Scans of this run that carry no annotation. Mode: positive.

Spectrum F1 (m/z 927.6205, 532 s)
927.622,100|925.610,2|123.080,1|184.073,1|833.218,1|553.227,1

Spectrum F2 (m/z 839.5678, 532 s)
839.569,100

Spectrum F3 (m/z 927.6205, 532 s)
927.622,100|925.608,1

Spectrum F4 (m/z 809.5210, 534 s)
809.526,100|807.539,24|807.403,4|382.726,3|342.953,2|182.840,2|500.486,2|152.848,2|321.225,2|210.771,2|489.238,2|168.178,2|500.573,2|692.594,2|176.092,2|332.257,2|140.908,2|358.214,2|325.819,2|260.913,2|100.860,2|151.997,2|192.037,2|123.895,2|71.907,2

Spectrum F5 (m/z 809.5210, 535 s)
809.528,100|735.485,42|807.546,22|737.501,13|736.490,10|677.443,4|763.519,3|749.468,2|719.498,2|619.396,1|747.523,1|789.427,1|691.423,1|561.365,1|445.284,1|679.458,1|503.324,1

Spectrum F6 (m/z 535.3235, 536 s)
535.322,100

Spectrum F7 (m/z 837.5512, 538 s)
837.553,100|835.559,12|550.291,2|819.541,2|100.884,2|431.765,2|117.142,1|140.014,1|293.315,1|208.157,1|264.168,1|413.131,1|326.949,1|312.666,1|500.310,1|161.841,1|315.355,1|97.986,1|231.038,1|240.887,1|71.920,1

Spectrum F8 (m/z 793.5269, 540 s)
793.527,100|791.517,2|375.316,2|253.769,1|267.078,1|568.593,1|682.898,1|527.112,1|183.858,1|513.076,1|236.014,1|346.033,1|113.989,1|170.791,1|189.143,1|240.137,1|98.135,1|101.969,1|93.935,1|86.042,1|77.972,1

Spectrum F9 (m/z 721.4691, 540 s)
721.470,100|661.449,16|662.453,2|603.408,2|621.418,1|563.375,1

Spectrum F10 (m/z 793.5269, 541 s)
793.527,100|791.511,1|735.484,1

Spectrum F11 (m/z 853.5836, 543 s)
853.585,100

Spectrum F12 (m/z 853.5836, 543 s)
853.584,100|795.542,1

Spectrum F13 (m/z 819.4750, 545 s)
817.522,100|421.231,59|761.423,23|761.343,23|621.415,22|607.398,21|762.345,9|622.420,8|563.382,7|800.390,6|619.407,5|801.074,5|278.890,4|306.742,4|731.375,4|553.995,4|806.378,4|359.407,4|225.902,4|757.463,4|244.855,3

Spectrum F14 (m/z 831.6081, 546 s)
829.514,100|793.535,44|813.474,38|621.422,34|563.376,31|811.455,31|812.469,17|787.417,17|797.412,17|794.527,15|771.463,15|771.391,14|773.442,14|505.334,13|785.472,13|786.460,12|619.396,11|787.513,11|561.361,11|412.170,10|551.362,10|799.455,8|775.478,8|727.449,8|564.375,8|769.492,8|791.511,8|447.289,8|812.354,6|744.420,6|242.881,6|533.324,6|755.448,6|607.401,6|481.797,5|795.427,5

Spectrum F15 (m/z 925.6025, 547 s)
925.607,100|853.580,2|854.589,1|123.080,1|403.230,1|345.189,1|184.073,1|539.565,1

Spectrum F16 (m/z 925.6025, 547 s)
853.586,100|925.608,88|854.589,34|855.592,7

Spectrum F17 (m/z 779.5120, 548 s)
779.512,100

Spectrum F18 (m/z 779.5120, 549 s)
779.513,100|719.492,9|720.495,1|661.450,1

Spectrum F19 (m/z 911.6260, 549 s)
911.627,100

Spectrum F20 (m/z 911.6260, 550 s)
911.628,100|853.588,1

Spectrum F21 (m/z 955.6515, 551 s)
955.652,100|915.634,26|914.636,9|953.623,7|916.629,7|817.653,2|71.877,2|478.886,2|465.307,2|827.213,2|660.826,2|416.345,2|702.875,2|917.794,2|641.113,2|145.981,2|195.109,2|222.183,2

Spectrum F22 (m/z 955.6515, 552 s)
955.652,100|915.638,33|914.636,10|953.638,9|916.641,9|917.558,1|925.620,1

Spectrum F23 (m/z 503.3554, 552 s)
503.355,100|501.331,13|501.276,6

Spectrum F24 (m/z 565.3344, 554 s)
565.333,100|563.379,39|562.870,23|562.372,1

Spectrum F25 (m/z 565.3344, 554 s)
565.328,100|563.377,27|507.329,21|545.385,2|479.224,1|505.326,1|453.245,1|506.216,1

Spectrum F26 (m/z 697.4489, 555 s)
697.450,100

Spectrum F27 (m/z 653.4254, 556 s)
653.423,100|403.230,2|541.298,2|581.330,2|315.178,2|419.225,1|447.255,1|271.152,1|375.199,1|331.173,1|595.386,1|287.146,1|227.125,1|301.163,1

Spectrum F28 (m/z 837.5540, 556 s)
837.554,100

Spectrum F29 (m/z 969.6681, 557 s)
969.668,100

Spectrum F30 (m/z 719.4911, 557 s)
719.492,100

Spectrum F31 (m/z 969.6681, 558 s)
969.669,100

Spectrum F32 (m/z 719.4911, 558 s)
719.491,100|677.445,32|678.448,4|563.377,1

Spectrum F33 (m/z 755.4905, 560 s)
755.490,100|753.483,24|622.614,1|510.612,1|530.661,1|82.119,1|101.996,1|497.262,1|218.164,1|292.057,1|142.144,1|61.067,1

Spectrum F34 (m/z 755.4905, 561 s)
755.490,100|753.505,9|505.291,3|417.244,2|683.394,2|643.367,2|521.294,2|549.320,1|329.192,1|735.389,1|433.239,1|477.261,1|315.177,1|389.211,1|301.163,1|345.187,1|373.216,1|695.463,1

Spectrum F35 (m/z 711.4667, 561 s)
711.465,100|325.115,1|327.116,1|89.060,1|133.086,1

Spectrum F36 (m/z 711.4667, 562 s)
711.464,100|709.486,16|461.272,15|599.340,12|373.217,9|477.267,8|639.370,8|433.239,5|285.168,5|505.296,5|600.341,5|462.277,4|301.161,4|329.193,4|389.214,4|640.367,3|417.243,3|257.137,3|345.188,3|478.270,2|447.290,2|241.142,2|289.917,1|474.683,1|653.280,1|277.700,1|262.750,1

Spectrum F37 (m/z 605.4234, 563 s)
605.423,100

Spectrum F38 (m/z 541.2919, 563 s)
541.292,100|539.342,19|337.322,3|350.305,2|539.467,2|368.314,2|539.192,1|521.468,1|184.170,1|367.332,1|385.345,1|317.172,1

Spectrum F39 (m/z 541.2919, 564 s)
541.291,100|415.072,34|455.103,16|521.467,16|391.208,11|367.331,8|433.256,8|368.315,7|199.094,7|377.193,6|415.145,5|337.321,5|350.305,4|215.089,4|483.227,4|243.121,4|469.116,3|461.286,3|405.225,3|419.242,2|521.323,2|349.323,2|495.334,2|539.344,2|507.313,2|539.199,2|184.171,1|505.314,1|528.139,1|208.901,1|411.244,1|409.146,1|171.063,1|208.882,1|215.967,1

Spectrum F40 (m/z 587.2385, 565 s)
587.238,100|585.240,87|585.319,8

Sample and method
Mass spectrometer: LTQ Orbitrap Elite
Run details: run type: blank; method: HCD 25 fragmentation
Data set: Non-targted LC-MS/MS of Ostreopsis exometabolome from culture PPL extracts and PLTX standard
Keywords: Ostreopsis, DOM, exometabolome
